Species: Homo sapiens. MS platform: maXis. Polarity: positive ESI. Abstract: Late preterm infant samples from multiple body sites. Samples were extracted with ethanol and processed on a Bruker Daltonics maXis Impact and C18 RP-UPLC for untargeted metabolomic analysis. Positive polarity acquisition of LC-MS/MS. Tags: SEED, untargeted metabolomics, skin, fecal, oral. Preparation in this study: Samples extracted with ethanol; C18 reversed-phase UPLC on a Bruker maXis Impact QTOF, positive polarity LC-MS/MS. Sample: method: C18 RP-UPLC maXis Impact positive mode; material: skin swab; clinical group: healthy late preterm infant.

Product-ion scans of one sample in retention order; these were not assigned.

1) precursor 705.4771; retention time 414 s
365.1533 999;
366.1569 196;
133.0918 58;
702.4465 49

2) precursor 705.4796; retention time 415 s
365.1556 999;
366.1591 201;
133.0926 118;
702.4496 104;
702.9540 77;
247.2186 72;
177.1210 56;
291.2466 50;
89.0649 47

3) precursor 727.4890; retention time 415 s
133.0927 999;
724.4649 866;
724.9673 659;
247.2188 625;
291.2464 496;
177.1211 477;
725.4711 381;
89.0650 357;
121.0706 262;
144.0844 241

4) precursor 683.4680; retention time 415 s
133.0927 999;
680.4350 991;
680.9378 758;
247.2188 602;
177.1215 466;
291.2473 456;
89.0647 448;
681.4407 389;
121.0707 347;
124.0872 247

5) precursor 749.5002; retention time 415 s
133.0925 999;
746.4791 769;
746.9808 710;
247.2187 594;
177.1213 510;
291.2473 473;
89.0647 353;
747.4882 308;
166.0992 284;
144.0847 251

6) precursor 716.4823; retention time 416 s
133.0930 999;
247.2187 810;
291.2474 658;
177.1209 524;
89.0644 475;
451.2547 401;
407.2256 387;
144.0840 363;
713.4452 313;
495.2812 304

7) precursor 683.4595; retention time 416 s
133.0927 999;
680.4378 933;
680.9406 733;
247.2191 581;
89.0650 462;
291.2479 406;
177.1222 371;
681.4404 362;
121.0709 338;
144.0847 205

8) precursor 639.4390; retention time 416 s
636.4091 999;
133.0928 791;
636.9108 713;
247.2187 500;
637.4127 362;
177.1218 347;
121.0715 308;
89.0648 281;
291.2477 257;
102.0736 197

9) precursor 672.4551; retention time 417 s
133.0932 999;
247.2194 733;
89.0649 497;
291.2472 493;
451.2557 450;
177.1223 439;
407.2265 409;
144.0843 292;
495.2834 278;
121.0718 260

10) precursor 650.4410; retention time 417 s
133.0931 999;
247.2192 837;
291.2481 579;
451.2551 541;
177.1222 499;
89.0649 484;
407.2268 439;
495.2858 360;
144.0842 309;
121.0706 297

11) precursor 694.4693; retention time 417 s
133.0924 999;
247.2188 886;
177.1216 605;
291.2483 564;
89.0650 526;
451.2560 518;
144.0844 485;
407.2282 425;
495.2842 344;
691.4329 319

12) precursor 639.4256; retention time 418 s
639.4167 999;
636.4076 110;
636.9088 82;
133.0929 80;
247.2184 49;
637.4111 42;
89.0648 40;
177.1210 40;
121.0710 39;
291.2473 29

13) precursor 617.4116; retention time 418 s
614.3939 999;
614.8953 733;
133.0925 693;
247.2186 469;
89.0648 335;
121.0713 329;
615.3972 317;
291.2475 301;
177.1213 294;
124.0867 157

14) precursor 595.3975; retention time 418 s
592.3788 999;
592.8806 671;
133.0923 571;
247.2175 414;
593.3796 404;
89.0651 313;
121.0709 301;
291.2473 236;
177.1214 223;
165.0994 162

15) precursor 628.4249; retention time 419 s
133.0930 999;
247.2177 795;
177.1214 664;
89.0653 642;
407.2272 638;
451.2554 554;
291.2472 515;
121.0703 462;
495.2835 388;
625.3951 383

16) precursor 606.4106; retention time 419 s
133.0928 999;
247.2181 872;
89.0650 626;
407.2249 592;
451.2558 589;
291.2470 510;
121.0711 492;
177.1211 484;
495.2831 421;
147.0887 309

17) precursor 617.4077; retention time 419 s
617.4016 999;
614.3913 117;
614.8935 79;
133.0924 76;
121.0706 44;
615.3953 42;
247.2184 39;
89.0648 39;
177.1208 38;
540.0333 32

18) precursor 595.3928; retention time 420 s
595.3873 999;
592.3787 114;
592.8795 78;
133.0928 67;
247.2182 54;
121.0704 46;
593.3775 43;
177.1203 34;
89.0650 33;
291.2473 27

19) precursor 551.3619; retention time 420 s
551.3582 999;
548.3503 144;
548.8506 95;
549.3494 92;
133.0922 71;
121.0707 61;
247.2188 50;
89.0650 40;
549.6797 33;
177.1209 32

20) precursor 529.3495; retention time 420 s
529.3444 999;
526.3356 180;
526.8364 120;
133.0928 87;
121.0706 82;
527.3372 61;
247.2185 61;
89.0645 49;
177.1214 39;
407.2249 34

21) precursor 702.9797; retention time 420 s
133.0926 999;
247.2185 682;
177.1207 551;
291.2451 475;
89.0650 418;
144.0838 268;
121.0706 265;
166.0983 236;
451.2530 217;
147.0869 214

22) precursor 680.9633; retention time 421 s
133.0923 999;
365.1542 871;
247.2178 677;
177.1202 556;
337.1214 454;
89.0645 431;
291.2464 429;
121.0706 320;
144.0840 297;
451.2522 250

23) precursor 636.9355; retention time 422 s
133.0923 999;
247.2178 777;
121.0703 561;
291.2456 500;
177.1203 494;
89.0645 486;
337.1223 456;
144.0839 374;
451.2525 348;
166.0991 332

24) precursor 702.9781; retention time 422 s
133.0922 999;
247.2173 572;
291.2453 456;
177.1209 372;
89.0642 330;
451.2550 291;
365.1532 244;
121.0708 228;
144.0839 208;
221.1479 184

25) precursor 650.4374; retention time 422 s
337.1210 999;
133.0921 353;
291.2453 229;
247.2181 219;
451.2544 197;
177.1209 196;
89.0648 171;
144.0832 167;
338.1242 156;
647.4021 148

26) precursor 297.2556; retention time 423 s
183.1458 999;
169.1663 289;
95.0901 280;
251.2467 200;
109.1056 169;
81.0742 121;
153.1347 115;
169.1305 114;
121.1045 104;
135.1229 88

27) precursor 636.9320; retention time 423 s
133.0916 999;
337.1185 964;
247.2161 714;
291.2445 545;
89.0639 538;
177.1196 467;
121.0694 369;
144.0835 296;
338.1242 282;
451.2508 265

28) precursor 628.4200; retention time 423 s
133.0922 999;
337.1183 773;
247.2154 724;
89.0637 583;
451.2517 528;
407.2204 525;
177.1190 482;
144.0823 479;
291.2456 448;
371.2257 445

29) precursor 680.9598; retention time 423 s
365.1518 999;
337.1182 470;
133.0911 434;
247.2145 296;
291.2457 231;
366.1553 204;
177.1191 169;
89.0639 158;
121.0700 116;
144.0829 110

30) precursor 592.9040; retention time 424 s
133.0914 999;
247.2168 807;
177.1192 617;
291.2430 482;
121.0692 479;
89.0637 439;
144.0828 327;
451.2517 295;
407.2177 292;
495.2777 286
